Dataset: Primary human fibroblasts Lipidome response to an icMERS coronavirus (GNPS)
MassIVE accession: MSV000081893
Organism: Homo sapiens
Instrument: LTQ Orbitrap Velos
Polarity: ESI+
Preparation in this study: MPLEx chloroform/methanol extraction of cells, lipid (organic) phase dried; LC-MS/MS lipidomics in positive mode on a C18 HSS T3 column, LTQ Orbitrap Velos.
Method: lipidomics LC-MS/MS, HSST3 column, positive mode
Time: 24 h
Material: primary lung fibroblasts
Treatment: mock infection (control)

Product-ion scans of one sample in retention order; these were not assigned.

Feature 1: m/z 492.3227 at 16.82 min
379.291 = 491; 380.255 = 999; 380.897 = 86; 399.851 = 24; 405.255 = 30; 432.295 = 20; 434.375 = 38; 436.304 = 24;
445.391 = 19; 447.283 = 15; 456.306 = 25; 457.411 = 29; 460.376 = 16; 473.578 = 19; 474.428 = 143; 475.323 = 811;
476.368 = 32; 483.802 = 58

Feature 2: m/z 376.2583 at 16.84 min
109.015 = 48; 137.108 = 57; 209.199 = 52; 236.268 = 60; 257.248 = 69; 260.236 = 47; 292.316 = 81; 293.319 = 400;
302.322 = 250; 313.190 = 62; 316.170 = 82; 320.295 = 45; 330.268 = 62; 331.320 = 57; 332.312 = 59; 341.246 = 175;
358.297 = 999; 359.273 = 331

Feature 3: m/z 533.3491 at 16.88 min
255.227 = 69; 392.428 = 86; 403.248 = 68; 420.451 = 89; 435.342 = 401; 459.463 = 73; 469.548 = 78; 473.336 = 241;
474.242 = 73; 475.375 = 235; 477.371 = 92; 487.384 = 78; 497.421 = 97; 501.426 = 131; 503.468 = 82; 515.451 = 847;
516.426 = 999; 524.846 = 105

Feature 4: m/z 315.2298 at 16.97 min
117.047 = 999; 120.981 = 50; 133.104 = 59; 149.099 = 52; 165.097 = 69; 193.138 = 186; 195.102 = 61; 209.140 = 106;
227.161 = 76; 233.176 = 144; 241.225 = 45; 245.203 = 86; 257.160 = 51; 259.206 = 52; 269.195 = 44; 273.252 = 47;
287.323 = 51; 297.222 = 393

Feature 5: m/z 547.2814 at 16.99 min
165.098 = 13; 209.115 = 11; 235.100 = 34; 277.224 = 16; 321.330 = 14; 335.335 = 11; 349.263 = 42; 403.336 = 31;
404.290 = 22; 417.251 = 119; 418.343 = 39; 435.358 = 80; 461.437 = 175; 487.368 = 11; 489.342 = 11; 529.426 = 999;
530.442 = 876; 531.617 = 11

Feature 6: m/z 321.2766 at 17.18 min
123.114 = 51; 149.032 = 64; 151.128 = 74; 165.122 = 45; 181.099 = 55; 195.147 = 51; 209.099 = 999; 219.194 = 46;
237.298 = 61; 245.248 = 46; 263.188 = 72; 265.261 = 89; 275.262 = 69; 279.244 = 47; 285.248 = 88; 289.247 = 46;
293.150 = 46; 303.221 = 660

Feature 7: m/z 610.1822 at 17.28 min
149.045 = 156; 167.055 = 38; 221.084 = 245; 225.043 = 28; 239.094 = 147; 266.998 = 42; 281.050 = 129; 285.009 = 269;
299.061 = 200; 326.965 = 13; 339.038 = 11; 344.976 = 45; 355.069 = 999; 373.080 = 18; 400.984 = 104; 415.036 = 88;
418.994 = 71; 489.055 = 26

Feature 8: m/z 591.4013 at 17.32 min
255.201 = 484; 256.264 = 67; 480.434 = 40; 499.574 = 53; 531.554 = 30; 532.531 = 49; 533.388 = 211; 534.367 = 999;
547.886 = 30; 549.137 = 49; 557.471 = 34; 560.409 = 35; 573.894 = 53; 574.524 = 213; 575.439 = 541; 581.192 = 30;
583.887 = 624; 584.504 = 195

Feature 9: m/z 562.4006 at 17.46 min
255.265 = 106; 450.473 = 158; 475.314 = 110; 476.401 = 104; 478.340 = 92; 486.207 = 157; 502.536 = 183; 503.363 = 121;
504.452 = 238; 506.309 = 157; 517.537 = 142; 526.395 = 206; 527.386 = 217; 530.274 = 225; 543.809 = 147; 544.440 = 844;
545.413 = 999; 553.767 = 110

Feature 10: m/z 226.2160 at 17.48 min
100.106 = 279; 122.124 = 65; 123.068 = 72; 138.139 = 37; 141.117 = 209; 142.008 = 40; 150.107 = 243; 155.158 = 85;
166.063 = 502; 167.154 = 999; 180.144 = 59; 184.197 = 48; 191.174 = 56; 193.165 = 71; 193.996 = 41; 198.230 = 66;
208.237 = 615; 209.223 = 246

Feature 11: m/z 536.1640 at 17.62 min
133.086 = 47; 147.065 = 43; 149.045 = 584; 167.055 = 140; 184.073 = 63; 221.084 = 115; 223.063 = 103; 225.043 = 45;
239.094 = 63; 281.051 = 657; 283.030 = 15; 299.061 = 999; 326.965 = 67; 341.017 = 76; 344.976 = 251; 355.070 = 31;
359.028 = 153; 415.036 = 373

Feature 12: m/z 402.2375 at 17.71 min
276.285 = 87; 318.244 = 999; 319.107 = 53; 329.234 = 52; 339.250 = 95; 343.294 = 46; 344.316 = 73; 345.268 = 80;
346.027 = 57; 355.318 = 53; 356.387 = 73; 357.340 = 69; 366.277 = 53; 367.284 = 178; 373.365 = 99; 383.312 = 209;
384.305 = 564; 385.242 = 688

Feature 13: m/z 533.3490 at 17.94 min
195.110 = 81; 421.336 = 230; 445.247 = 116; 457.351 = 153; 471.512 = 105; 473.379 = 184; 474.575 = 127; 475.324 = 233;
477.268 = 692; 487.382 = 224; 497.535 = 287; 498.480 = 97; 501.425 = 116; 514.817 = 225; 515.473 = 999; 516.510 = 605;
525.027 = 139; 533.357 = 504

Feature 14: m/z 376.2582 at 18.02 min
157.073 = 22; 209.103 = 16; 274.230 = 22; 291.124 = 15; 292.156 = 41; 293.168 = 105; 299.221 = 17; 302.220 = 59;
316.242 = 27; 318.234 = 31; 320.214 = 18; 331.370 = 15; 340.352 = 21; 341.158 = 47; 344.388 = 17; 358.219 = 325;
359.173 = 146; 376.257 = 999

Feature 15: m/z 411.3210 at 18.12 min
149.047 = 98; 163.158 = 67; 233.247 = 59; 253.290 = 65; 273.231 = 92; 277.322 = 74; 281.311 = 62; 289.173 = 243;
299.160 = 223; 323.281 = 99; 351.371 = 94; 355.259 = 156; 365.336 = 76; 375.434 = 110; 379.250 = 212; 392.666 = 103;
393.327 = 999; 394.361 = 102

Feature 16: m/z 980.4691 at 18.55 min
227.043 = 144; 309.303 = 37; 493.341 = 999; 511.299 = 274; 607.312 = 37; 737.479 = 91; 777.476 = 850; 795.445 = 531;
831.604 = 35; 848.882 = 35; 850.715 = 41; 917.494 = 55; 948.770 = 62; 949.888 = 43; 958.286 = 39; 962.527 = 164;
963.657 = 164; 964.586 = 48

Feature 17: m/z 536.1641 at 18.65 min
103.039 = 15; 147.065 = 46; 149.044 = 570; 167.055 = 143; 221.084 = 107; 223.063 = 114; 225.042 = 45; 239.094 = 68;
255.231 = 28; 281.050 = 664; 299.061 = 999; 326.964 = 64; 341.017 = 91; 344.975 = 246; 355.069 = 26; 359.027 = 168;
415.035 = 409; 503.106 = 15

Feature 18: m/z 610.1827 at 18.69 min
133.086 = 41; 149.044 = 439; 167.055 = 114; 184.073 = 40; 221.084 = 520; 225.042 = 76; 239.094 = 300; 266.998 = 143;
268.978 = 41; 281.050 = 311; 285.009 = 943; 299.061 = 458; 326.964 = 43; 344.975 = 158; 355.069 = 999; 400.984 = 267;
415.036 = 82; 418.994 = 153

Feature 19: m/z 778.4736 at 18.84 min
156.951 = 804; 229.065 = 199; 270.992 = 999; 343.231 = 79; 385.079 = 174; 457.411 = 69; 499.331 = 65; 511.454 = 72;
573.279 = 58; 592.799 = 41; 593.660 = 146; 687.408 = 115; 720.397 = 83; 728.818 = 182; 729.497 = 693; 759.995 = 38;
760.677 = 122; 761.572 = 197

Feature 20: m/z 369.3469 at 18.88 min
138.182 = 50; 149.045 = 76; 183.151 = 77; 225.159 = 51; 247.195 = 102; 281.182 = 114; 295.117 = 75; 309.222 = 646;
310.228 = 68; 311.187 = 106; 313.190 = 196; 323.339 = 129; 327.187 = 437; 333.396 = 192; 337.379 = 68; 341.307 = 80;
351.272 = 999; 352.248 = 179

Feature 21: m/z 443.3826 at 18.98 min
255.243 = 85; 265.166 = 67; 299.226 = 74; 300.211 = 116; 341.211 = 62; 355.288 = 64; 369.369 = 66; 383.208 = 150;
385.250 = 123; 387.025 = 81; 397.262 = 111; 398.458 = 135; 407.278 = 86; 411.362 = 140; 415.245 = 67; 425.320 = 999;
426.311 = 258; 434.662 = 143

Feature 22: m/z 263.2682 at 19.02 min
109.062 = 15; 123.144 = 86; 132.146 = 999; 135.043 = 85; 146.160 = 35; 149.112 = 83; 151.068 = 76; 161.151 = 116;
163.158 = 16; 165.123 = 76; 175.150 = 285; 177.220 = 30; 179.152 = 96; 189.124 = 64; 203.139 = 17; 217.211 = 20;
245.207 = 464; 245.837 = 53

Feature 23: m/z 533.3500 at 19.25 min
255.190 = 123; 391.475 = 131; 392.355 = 805; 421.379 = 122; 457.392 = 93; 459.295 = 103; 473.447 = 200; 475.357 = 267;
477.169 = 101; 487.361 = 114; 489.379 = 90; 497.365 = 158; 498.373 = 90; 501.276 = 144; 514.491 = 191; 515.450 = 999;
516.399 = 343; 524.953 = 388

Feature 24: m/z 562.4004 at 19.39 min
417.327 = 148; 449.423 = 131; 450.458 = 340; 475.367 = 152; 476.403 = 142; 499.401 = 133; 502.440 = 219; 503.367 = 218;
504.388 = 274; 517.469 = 151; 518.464 = 132; 526.387 = 171; 527.390 = 230; 530.426 = 181; 543.530 = 303; 544.400 = 999;
545.352 = 548; 554.103 = 193

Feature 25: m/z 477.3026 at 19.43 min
363.190 = 17; 364.199 = 61; 365.202 = 104; 415.292 = 15; 419.261 = 62; 420.275 = 359; 421.249 = 999; 422.199 = 24;
433.221 = 13; 458.401 = 11; 459.355 = 54; 460.301 = 14

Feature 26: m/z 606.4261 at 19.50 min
183.997 = 155; 265.250 = 611; 266.268 = 154; 267.320 = 236; 465.479 = 117; 492.514 = 125; 493.449 = 466; 494.493 = 514;
547.610 = 119; 548.554 = 230; 551.245 = 295; 570.550 = 127; 574.468 = 145; 579.612 = 106; 587.566 = 111; 588.555 = 999;
589.435 = 505; 595.008 = 352

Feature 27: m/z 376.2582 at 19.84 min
148.984 = 61; 156.855 = 77; 177.142 = 54; 205.158 = 55; 236.221 = 72; 246.270 = 52; 247.148 = 52; 293.185 = 297;
302.274 = 124; 306.187 = 63; 316.263 = 58; 320.240 = 78; 330.376 = 55; 340.272 = 87; 341.168 = 194; 348.305 = 321;
358.241 = 999; 359.187 = 391

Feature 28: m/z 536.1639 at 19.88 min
147.065 = 42; 149.044 = 526; 167.055 = 144; 195.002 = 16; 221.084 = 109; 223.063 = 99; 225.042 = 40; 239.093 = 56;
281.050 = 633; 297.081 = 15; 299.061 = 999; 326.964 = 55; 341.017 = 94; 344.975 = 198; 355.069 = 23; 359.027 = 159;
415.035 = 459; 503.107 = 31

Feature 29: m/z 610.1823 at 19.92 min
147.065 = 14; 149.044 = 181; 167.055 = 56; 184.073 = 43; 221.084 = 288; 225.042 = 24; 239.094 = 165; 266.998 = 57;
281.050 = 154; 285.009 = 320; 299.061 = 217; 344.975 = 54; 355.069 = 999; 373.080 = 18; 400.984 = 122; 415.035 = 93;
418.994 = 77; 489.054 = 15

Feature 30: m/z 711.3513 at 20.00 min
103.038 = 30; 106.888 = 23; 133.085 = 43; 140.143 = 60; 184.073 = 44; 216.124 = 34; 255.231 = 211; 256.233 = 40;
282.250 = 34; 283.264 = 47; 296.097 = 22; 369.180 = 168; 443.238 = 55; 502.323 = 35; 534.346 = 24; 597.235 = 257;
653.298 = 999; 678.407 = 237

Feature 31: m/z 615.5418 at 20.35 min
140.074 = 30; 348.284 = 15; 364.277 = 38; 390.348 = 16; 415.280 = 13; 416.254 = 14; 460.431 = 74; 475.464 = 13;
476.456 = 361; 477.385 = 12; 486.511 = 19; 502.523 = 109; 503.460 = 999; 504.410 = 36; 597.511 = 63; 598.488 = 253;
606.936 = 28

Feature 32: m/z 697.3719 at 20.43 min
103.039 = 93; 133.085 = 84; 184.073 = 43; 255.231 = 250; 256.235 = 149; 269.247 = 74; 270.251 = 60; 283.263 = 78;
309.277 = 56; 369.181 = 379; 433.152 = 126; 577.517 = 95; 583.256 = 171; 599.499 = 70; 611.324 = 635; 621.312 = 45;
639.319 = 999; 697.363 = 274

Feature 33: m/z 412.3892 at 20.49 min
268.235 = 39; 269.099 = 317; 290.173 = 50; 314.329 = 40; 348.283 = 464; 349.286 = 251; 352.277 = 184; 353.174 = 55;
354.215 = 62; 364.433 = 100; 365.415 = 142; 366.330 = 96; 367.308 = 62; 376.413 = 65; 377.288 = 75; 393.327 = 72;
394.344 = 553; 395.291 = 999

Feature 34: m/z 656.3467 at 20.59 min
101.060 = 49; 109.101 = 80; 127.074 = 43; 133.086 = 176; 169.122 = 54; 199.132 = 999; 205.047 = 36; 215.127 = 278;
243.158 = 91; 251.031 = 34; 255.231 = 172; 506.542 = 30; 527.135 = 32; 527.363 = 65; 533.182 = 33; 541.374 = 43;
544.187 = 71; 600.248 = 189

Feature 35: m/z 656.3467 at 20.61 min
199.145 = 121; 215.119 = 87; 463.349 = 236; 515.373 = 66; 544.456 = 87; 581.349 = 222; 587.732 = 69; 596.242 = 90;
597.329 = 105; 598.405 = 162; 600.406 = 246; 605.457 = 100; 606.748 = 73; 607.486 = 124; 611.570 = 101; 621.580 = 112;
638.453 = 356; 639.436 = 999

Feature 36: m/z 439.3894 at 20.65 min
149.024 = 38; 284.962 = 40; 295.141 = 52; 309.259 = 38; 317.360 = 111; 321.320 = 48; 351.269 = 137; 365.401 = 68;
379.332 = 182; 381.388 = 89; 383.325 = 311; 393.422 = 49; 395.252 = 84; 403.429 = 144; 404.379 = 41; 407.411 = 67;
421.359 = 999; 422.393 = 432

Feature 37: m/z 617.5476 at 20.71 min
140.182 = 22; 141.158 = 19; 365.343 = 40; 366.336 = 17; 391.358 = 17; 461.473 = 49; 462.545 = 59; 476.447 = 42;
477.449 = 217; 478.458 = 331; 487.462 = 18; 488.485 = 16; 503.508 = 127; 504.478 = 726; 505.451 = 999; 506.170 = 58;
561.357 = 43; 599.414 = 45

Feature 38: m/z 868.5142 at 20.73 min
202.024 = 83; 216.070 = 360; 298.161 = 271; 324.229 = 113; 371.194 = 999; 397.289 = 60; 416.247 = 45; 453.374 = 698;
499.311 = 607; 538.463 = 51; 571.346 = 179; 581.426 = 432; 654.470 = 768; 683.764 = 95; 699.457 = 105; 736.586 = 182;
821.617 = 311; 851.564 = 57

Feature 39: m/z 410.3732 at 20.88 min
224.264 = 55; 279.177 = 66; 280.151 = 98; 281.183 = 63; 282.329 = 61; 309.191 = 57; 350.359 = 102; 351.289 = 84;
352.311 = 999; 353.273 = 67; 364.410 = 83; 368.329 = 56; 369.121 = 67; 374.280 = 91; 375.183 = 61; 391.331 = 220;
392.317 = 805; 393.307 = 286

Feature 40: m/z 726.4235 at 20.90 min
255.257 = 38; 611.533 = 34; 627.625 = 96; 628.607 = 170; 639.391 = 999; 640.418 = 68; 650.587 = 30; 652.685 = 28;
663.291 = 58; 666.599 = 67; 667.611 = 47; 668.522 = 38; 690.595 = 45; 691.549 = 38; 694.620 = 35; 707.704 = 43;
708.632 = 226; 709.580 = 251

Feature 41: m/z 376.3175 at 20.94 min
113.018 = 71; 123.063 = 113; 204.140 = 65; 234.204 = 81; 247.013 = 87; 292.264 = 97; 293.240 = 396; 299.022 = 66;
302.211 = 186; 316.258 = 87; 318.224 = 58; 331.283 = 58; 334.663 = 292; 335.335 = 124; 341.261 = 293; 348.361 = 68;
358.263 = 999; 359.159 = 763

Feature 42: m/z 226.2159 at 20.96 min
72.079 = 30; 100.136 = 240; 114.136 = 34; 123.019 = 49; 138.152 = 47; 141.109 = 170; 150.124 = 244; 152.148 = 33;
154.026 = 52; 166.122 = 530; 167.148 = 999; 170.173 = 31; 173.130 = 32; 180.180 = 65; 191.189 = 90; 198.140 = 44;
208.178 = 619; 209.168 = 534

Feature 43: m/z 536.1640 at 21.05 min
116.107 = 449; 117.110 = 50; 123.116 = 107; 149.044 = 557; 167.055 = 156; 221.083 = 112; 223.063 = 94; 225.042 = 52;
239.094 = 61; 281.050 = 661; 299.061 = 999; 326.965 = 68; 341.017 = 84; 344.975 = 234; 359.027 = 160; 415.035 = 375;
417.855 = 124; 476.868 = 82

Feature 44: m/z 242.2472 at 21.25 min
81.065 = 35; 110.132 = 41; 113.150 = 45; 126.053 = 33; 127.105 = 48; 129.110 = 30; 150.112 = 33; 182.161 = 220;
189.198 = 95; 196.173 = 245; 197.951 = 44; 199.106 = 110; 200.169 = 184; 206.200 = 168; 207.193 = 156; 224.198 = 999;
225.136 = 360; 227.151 = 98

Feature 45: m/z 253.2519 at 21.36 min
81.059 = 82; 85.093 = 87; 97.130 = 98; 99.069 = 16; 109.133 = 161; 113.152 = 24; 123.096 = 187; 137.109 = 117;
155.204 = 37; 165.176 = 42; 177.073 = 30; 194.206 = 18; 195.124 = 91; 207.198 = 94; 211.228 = 84; 217.222 = 148;
221.136 = 17; 235.211 = 999

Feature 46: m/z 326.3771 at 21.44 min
95.085 = 13; 109.101 = 11; 123.117 = 9; 267.268 = 9; 268.299 = 9; 284.295 = 9; 298.310 = 715; 326.378 = 999

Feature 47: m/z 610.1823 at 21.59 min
149.044 = 164; 167.055 = 43; 221.084 = 264; 225.042 = 23; 239.094 = 152; 266.998 = 46; 281.050 = 129; 285.009 = 265;
299.061 = 212; 344.975 = 44; 355.069 = 999; 373.079 = 14; 400.984 = 117; 415.035 = 109; 418.994 = 61; 489.055 = 21;
525.379 = 14; 526.363 = 20

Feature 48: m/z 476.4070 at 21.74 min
209.195 = 49; 235.198 = 38; 275.241 = 19; 308.209 = 13; 321.313 = 86; 333.301 = 14; 347.415 = 13; 363.347 = 41;
364.329 = 999; 365.291 = 72; 415.251 = 15; 419.409 = 17; 420.323 = 52; 433.310 = 26; 441.410 = 17; 457.469 = 25;
458.407 = 87; 459.424 = 134

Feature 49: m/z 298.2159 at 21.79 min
95.115 = 28; 192.178 = 27; 197.251 = 50; 220.162 = 33; 224.084 = 31; 237.890 = 59; 240.037 = 66; 242.238 = 46;
252.314 = 48; 253.292 = 101; 256.316 = 45; 262.246 = 151; 265.256 = 39; 267.315 = 198; 268.287 = 43; 270.333 = 62;
280.269 = 999; 281.211 = 252

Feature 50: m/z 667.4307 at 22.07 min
461.300 = 77; 552.657 = 80; 591.557 = 116; 593.451 = 83; 607.326 = 301; 608.442 = 82; 609.552 = 999; 617.903 = 255;
618.575 = 163; 631.507 = 112; 632.530 = 184; 635.659 = 127; 639.422 = 91; 648.918 = 141; 649.621 = 530; 650.415 = 337;
651.325 = 95; 658.580 = 152

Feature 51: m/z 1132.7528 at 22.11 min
99.044 = 31; 111.044 = 30; 116.925 = 15; 133.086 = 117; 155.070 = 29; 171.137 = 403; 199.168 = 126; 227.200 = 459;
240.087 = 15; 309.278 = 999; 355.716 = 18; 396.275 = 17; 400.771 = 14; 462.706 = 17; 488.252 = 18; 721.992 = 15;
727.510 = 14; 1083.542 = 14

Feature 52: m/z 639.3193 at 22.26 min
369.221 = 116; 433.235 = 40; 527.399 = 19; 555.376 = 12; 583.350 = 300; 611.406 = 999; 612.039 = 53; 621.429 = 69

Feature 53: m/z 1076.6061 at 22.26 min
92.878 = 38; 95.046 = 32; 103.039 = 390; 126.884 = 31; 155.071 = 49; 181.804 = 35; 191.793 = 33; 246.959 = 32;
283.262 = 999; 290.292 = 41; 322.276 = 32; 431.342 = 29; 465.335 = 35; 573.837 = 39; 586.012 = 34; 609.818 = 32;
814.177 = 37; 1050.809 = 38

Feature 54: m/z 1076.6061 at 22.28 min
283.253 = 999; 394.044 = 61; 399.341 = 70; 711.623 = 61; 748.473 = 107; 777.631 = 114; 823.605 = 59; 832.506 = 58;
877.559 = 156; 914.196 = 64; 927.659 = 65; 973.717 = 60; 991.600 = 68; 1013.802 = 87; 1041.113 = 84; 1041.807 = 148;
1058.703 = 63; 1059.766 = 837

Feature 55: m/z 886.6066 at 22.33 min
283.243 = 500; 415.330 = 20; 437.293 = 10; 481.278 = 10; 543.388 = 14; 587.410 = 32; 781.694 = 14; 825.611 = 26;
869.054 = 115; 869.667 = 999; 870.475 = 35

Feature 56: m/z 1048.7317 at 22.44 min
309.269 = 623; 310.160 = 21; 335.303 = 46; 351.374 = 13; 353.312 = 113; 397.303 = 33; 441.330 = 81; 485.385 = 26;
529.413 = 31; 573.434 = 21; 617.511 = 13; 661.607 = 12; 723.596 = 41; 943.817 = 22; 987.891 = 30; 1030.235 = 14;
1031.724 = 999; 1032.450 = 34

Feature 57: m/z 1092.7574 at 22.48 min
309.274 = 723; 351.410 = 14; 353.283 = 80; 397.367 = 31; 441.358 = 67; 485.411 = 47; 573.346 = 37; 617.410 = 49;
635.556 = 16; 661.416 = 18; 767.534 = 52; 793.735 = 18; 811.826 = 32; 899.702 = 18; 1007.788 = 16; 1031.884 = 30;
1075.184 = 127; 1075.853 = 999

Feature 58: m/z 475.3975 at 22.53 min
209.127 = 42; 291.300 = 11; 321.304 = 231; 347.426 = 11; 363.322 = 999; 364.319 = 44; 401.306 = 14; 402.360 = 12;
403.411 = 97; 419.257 = 227; 456.453 = 11; 457.381 = 95; 458.271 = 15; 460.415 = 186; 461.370 = 14; 466.271 = 29;
466.911 = 20

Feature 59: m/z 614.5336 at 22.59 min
140.087 = 40; 357.144 = 23; 358.186 = 13; 359.171 = 19; 363.390 = 24; 389.407 = 12; 415.293 = 33; 460.470 = 102;
475.462 = 295; 476.479 = 30; 501.528 = 99; 502.472 = 999; 503.439 = 88; 542.606 = 17; 556.515 = 10; 596.531 = 92;
597.522 = 71; 599.579 = 26

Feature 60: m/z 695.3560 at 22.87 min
184.099 = 93; 307.282 = 285; 474.536 = 92; 505.355 = 98; 510.582 = 93; 565.446 = 104; 601.020 = 92; 621.441 = 120;
635.488 = 118; 637.686 = 370; 639.438 = 142; 641.649 = 87; 648.824 = 144; 649.893 = 140; 676.797 = 294; 677.667 = 999;
678.681 = 471; 686.100 = 88

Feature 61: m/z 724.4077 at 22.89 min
233.158 = 115; 364.162 = 161; 531.657 = 128; 532.580 = 132; 625.622 = 223; 637.467 = 246; 638.481 = 102; 648.717 = 119;
661.462 = 150; 666.517 = 165; 675.597 = 297; 689.600 = 282; 690.626 = 200; 692.364 = 165; 705.649 = 308; 706.584 = 999;
707.466 = 602; 715.117 = 173

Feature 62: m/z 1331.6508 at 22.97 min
377.205 = 227; 628.422 = 162; 694.573 = 534; 695.477 = 999; 834.056 = 304; 903.913 = 487; 959.701 = 385; 1070.200 = 269;
1139.485 = 289; 1155.949 = 393; 1196.688 = 326; 1233.379 = 178; 1245.024 = 291; 1247.815 = 461; 1274.593 = 226; 1287.026 = 579;
1308.337 = 938; 1327.318 = 198

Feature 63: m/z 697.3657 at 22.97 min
147.116 = 61; 184.073 = 39; 189.092 = 38; 238.045 = 41; 337.022 = 213; 376.258 = 76; 393.085 = 375; 400.488 = 35;
413.029 = 40; 469.126 = 84; 505.837 = 38; 525.179 = 557; 526.168 = 45; 581.241 = 999; 582.255 = 51; 582.657 = 36;
637.307 = 60; 659.281 = 76

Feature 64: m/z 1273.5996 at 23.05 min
337.032 = 10; 469.260 = 21; 525.253 = 163; 581.260 = 403; 637.321 = 999; 638.393 = 26

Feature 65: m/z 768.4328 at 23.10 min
184.099 = 173; 627.741 = 712; 631.466 = 141; 637.311 = 129; 659.202 = 169; 660.816 = 214; 670.652 = 121; 687.443 = 117;
690.079 = 212; 710.631 = 216; 721.868 = 259; 732.515 = 211; 733.615 = 427; 736.539 = 138; 745.871 = 114; 750.654 = 605;
751.595 = 999; 759.637 = 129

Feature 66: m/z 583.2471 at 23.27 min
147.117 = 180; 148.120 = 112; 239.046 = 138; 240.050 = 97; 296.112 = 47; 337.023 = 671; 338.027 = 503; 339.028 = 166;
393.086 = 514; 394.089 = 673; 395.091 = 229; 469.117 = 123; 470.121 = 341; 471.123 = 153; 525.179 = 143; 526.183 = 999;
527.186 = 480; 583.248 = 489

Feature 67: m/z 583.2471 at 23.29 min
393.317 = 12; 394.329 = 14; 469.394 = 20; 470.408 = 55; 471.402 = 11; 525.689 = 330; 526.349 = 999; 527.071 = 394

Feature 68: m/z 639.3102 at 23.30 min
337.023 = 30; 338.026 = 29; 339.027 = 25; 393.085 = 45; 394.089 = 86; 395.091 = 71; 470.121 = 21; 471.123 = 30;
525.179 = 19; 526.183 = 146; 527.185 = 309; 581.244 = 12; 582.245 = 230; 583.248 = 999; 639.311 = 170

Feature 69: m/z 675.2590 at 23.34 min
184.105 = 794; 562.450 = 256; 563.554 = 149; 577.516 = 132; 601.590 = 157; 614.732 = 111; 615.535 = 121; 616.478 = 113;
617.881 = 122; 632.464 = 107; 639.748 = 140; 642.629 = 165; 643.555 = 110; 647.139 = 165; 656.557 = 457; 657.548 = 999;
658.682 = 234; 666.016 = 273

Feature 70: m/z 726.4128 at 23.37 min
184.140 = 289; 627.713 = 660; 628.723 = 502; 637.332 = 999; 638.425 = 243; 659.569 = 294; 666.626 = 473; 667.676 = 277;
668.609 = 262; 677.545 = 264; 687.915 = 238; 690.729 = 298; 691.564 = 350; 692.635 = 381; 699.410 = 736; 707.777 = 529;
708.694 = 954; 709.676 = 770

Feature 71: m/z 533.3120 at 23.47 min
295.244 = 51; 309.299 = 76; 377.319 = 224; 378.440 = 141; 379.458 = 61; 403.352 = 52; 419.359 = 144; 420.370 = 999;
421.411 = 346; 473.397 = 118; 475.464 = 122; 489.398 = 49; 497.526 = 74; 501.441 = 93; 514.545 = 109; 515.474 = 759;
516.431 = 148; 525.010 = 281

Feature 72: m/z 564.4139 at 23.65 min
424.329 = 18; 462.500 = 21; 480.447 = 999; 481.477 = 38; 505.314 = 10; 508.444 = 426; 509.430 = 14; 546.487 = 42;
547.408 = 25

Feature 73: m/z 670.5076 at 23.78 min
283.264 = 411; 415.376 = 25; 459.425 = 11; 613.385 = 23; 614.343 = 125; 651.941 = 10; 653.510 = 999; 654.188 = 37

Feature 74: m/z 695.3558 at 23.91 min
184.067 = 299; 311.328 = 852; 451.496 = 120; 455.313 = 139; 595.474 = 173; 597.581 = 152; 635.410 = 631; 636.469 = 152;
637.411 = 219; 639.443 = 151; 649.651 = 145; 659.587 = 114; 663.621 = 154; 676.621 = 289; 677.586 = 999; 678.548 = 939;
686.231 = 301; 687.082 = 989
